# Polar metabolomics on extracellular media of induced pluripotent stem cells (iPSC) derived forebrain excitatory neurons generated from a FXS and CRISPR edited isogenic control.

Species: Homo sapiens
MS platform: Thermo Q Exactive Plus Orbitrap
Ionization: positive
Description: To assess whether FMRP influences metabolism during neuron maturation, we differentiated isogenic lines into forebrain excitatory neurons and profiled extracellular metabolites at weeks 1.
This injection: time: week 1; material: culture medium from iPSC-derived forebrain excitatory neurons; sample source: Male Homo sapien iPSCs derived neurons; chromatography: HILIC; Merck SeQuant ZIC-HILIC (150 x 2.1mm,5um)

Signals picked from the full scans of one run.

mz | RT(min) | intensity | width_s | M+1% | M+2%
184.030 | 7.71 | 4.4e4 | 16 | - | -
152.983 | 7.71 | 4.2e4 | 12 | - | -
283.050 | 7.71 | 4.1e4 | 9 | - | -
391.053 | 7.71 | 4.1e4 | 12 | - | -
137.059 | 7.71 | 3.9e4 | 9 | - | -
279.101 | 7.71 | 3.0e4 | 9 | - | -
246.097 | 7.73 | 2.1e5 | 14 | - | -
129.055 | 7.73 | 1.1e5 | 14 | - | -
183.086 | 7.73 | 9.8e4 | 12 | - | -
188.092 | 7.73 | 7.0e4 | 26 | - | -
198.965 | 7.73 | 4.2e4 | 14 | - | -
132.089 | 7.73 | 4.1e4 | 39 | - | -
162.076 | 7.76 | 4.7e5 | 14 | - | -
234.097 | 7.76 | 2.4e5 | 12 | - | -
347.094 | 7.76 | 2.2e5 | 12 | - | -
313.176 | 7.76 | 9.1e4 | 63 | - | -
240.142 | 7.76 | 8.3e4 | 27 | - | -
137.046 | 7.76 | 7.5e4 | 26 | - | -
100.051 | 7.76 | 3.5e4 | 12 | - | -
326.082 | 7.78 | 2.2e5 | 12 | - | -
120.056 | 7.78 | 1.7e5 | 22 | - | -
365.207 | 7.78 | 1.2e5 | 30 | - | -
161.096 | 7.78 | 1.0e5 | 52 | - | -
268.104 | 7.78 | 9.8e4 | 39 | - | -
234.185 | 7.78 | 7.9e4 | 49 | - | -
400.244 | 7.78 | 7.7e4 | 69 | - | -
170.129 | 7.78 | 5.3e4 | 32 | - | -
216.086 | 7.78 | 5.0e4 | 13 | - | -
270.148 | 7.78 | 4.8e4 | 20 | - | -
369.076 | 7.78 | 3.8e4 | 6 | - | -
101.108 | 7.80 | 2.6e5 | 74 | - | -
117.068 | 7.80 | 1.7e5 | 4 | - | -
118.082 | 7.80 | 1.2e5 | 20 | - | -
174.087 | 7.80 | 6.2e4 | 13 | - | -
150.058 | 7.80 | 6.2e4 | 20 | - | -
133.076 | 7.80 | 5.7e4 | 42 | - | -
100.040 | 7.80 | 5.6e4 | 42 | - | -
168.102 | 7.80 | 5.2e4 | 13 | - | -
388.342 | 7.80 | 5.0e4 | 40 | - | -
247.140 | 7.83 | 1.8e5 | 10 | - | -
213.094 | 7.83 | 1.7e5 | 39 | - | -
150.077 | 7.83 | 7.5e4 | 75 | - | -
284.197 | 7.83 | 6.8e4 | 9 | - | -
137.071 | 7.83 | 6.3e4 | 45 | - | -
201.160 | 7.83 | 5.9e4 | 39 | - | -
195.113 | 7.83 | 5.7e4 | 17 | - | -
163.133 | 7.83 | 5.3e4 | 36 | - | -
279.093 | 7.83 | 5.3e4 | 40 | - | -
228.123 | 7.83 | 5.0e4 | 27 | - | -
182.165 | 7.83 | 3.5e4 | 16 | - | -
274.089 | 7.85 | 4.2e5 | 10 | - | -
148.097 | 7.85 | 1.3e5 | 56 | - | -
515.188 | 7.85 | 9.6e4 | 4 | - | -
212.128 | 7.85 | 9.0e4 | 58 | - | -
102.051 | 7.85 | 7.4e4 | 10 | - | -
169.076 | 7.85 | 5.0e4 | 12 | - | -
212.194 | 7.85 | 3.5e4 | 14 | - | -
120.060 | 7.88 | 3.0e5 | 9 | - | -
299.052 | 7.88 | 1.9e5 | 20 | - | -
320.074 | 7.88 | 1.1e5 | 13 | - | -
261.121 | 7.88 | 1.1e5 | 19 | - | -
440.092 | 7.88 | 9.8e4 | 19 | - | -
236.081 | 7.88 | 9.6e4 | 14 | - | -
186.160 | 7.88 | 5.8e4 | 17 | - | -
195.080 | 7.90 | 3.2e5 | 12 | 16 | -
198.043 | 7.90 | 1.5e5 | 14 | - | -
274.071 | 7.90 | 1.1e5 | 14 | - | -
190.071 | 7.90 | 9.9e4 | 33 | - | -
233.044 | 7.90 | 9.2e4 | 19 | - | -
217.067 | 7.90 | 8.5e4 | 16 | - | -
233.035 | 7.90 | 5.0e4 | 6 | - | -
74.066 | 7.90 | 4.7e4 | 10 | - | -
262.091 | 7.90 | 4.6e4 | 14 | - | -
168.149 | 7.90 | 3.6e4 | 20 | - | -
365.105 | 7.92 | 4.9e5 | 19 | 18 | -
217.062 | 7.92 | 4.9e5 | 12 | - | -
402.133 | 7.92 | 1.8e5 | 16 | - | -
316.100 | 7.92 | 1.3e5 | 10 | - | -
261.093 | 7.92 | 9.4e4 | 16 | - | -
358.197 | 7.92 | 8.5e4 | 9 | - | -
187.108 | 7.92 | 5.2e4 | 45 | - | -
206.067 | 7.92 | 4.8e4 | 12 | - | -
134.118 | 7.92 | 4.7e4 | 17 | - | -
98.060 | 7.95 | 4.1e5 | 19 | - | -
380.151 | 7.95 | 3.8e5 | 14 | - | -
124.079 | 7.95 | 3.2e5 | 11 | - | -
139.123 | 7.95 | 3.0e5 | 58 | - | -
143.082 | 7.95 | 2.5e5 | 23 | - | -
193.095 | 7.95 | 2.4e5 | 20 | - | -
251.017 | 7.95 | 2.1e5 | 13 | - | -
305.069 | 7.95 | 1.7e5 | 22 | - | -
424.115 | 7.95 | 1.3e5 | 19 | - | -
118.091 | 7.95 | 1.3e5 | 39 | - | -
436.083 | 7.95 | 1.2e5 | 11 | - | -
75.058 | 7.95 | 1.2e5 | 13 | - | -
196.039 | 7.95 | 1.1e5 | 17 | - | -
458.065 | 7.95 | 8.9e4 | 11 | - | -
216.007 | 7.95 | 7.8e4 | 11 | - | -
237.076 | 7.95 | 6.7e4 | 24 | - | -
165.139 | 7.95 | 6.4e4 | 27 | - | -
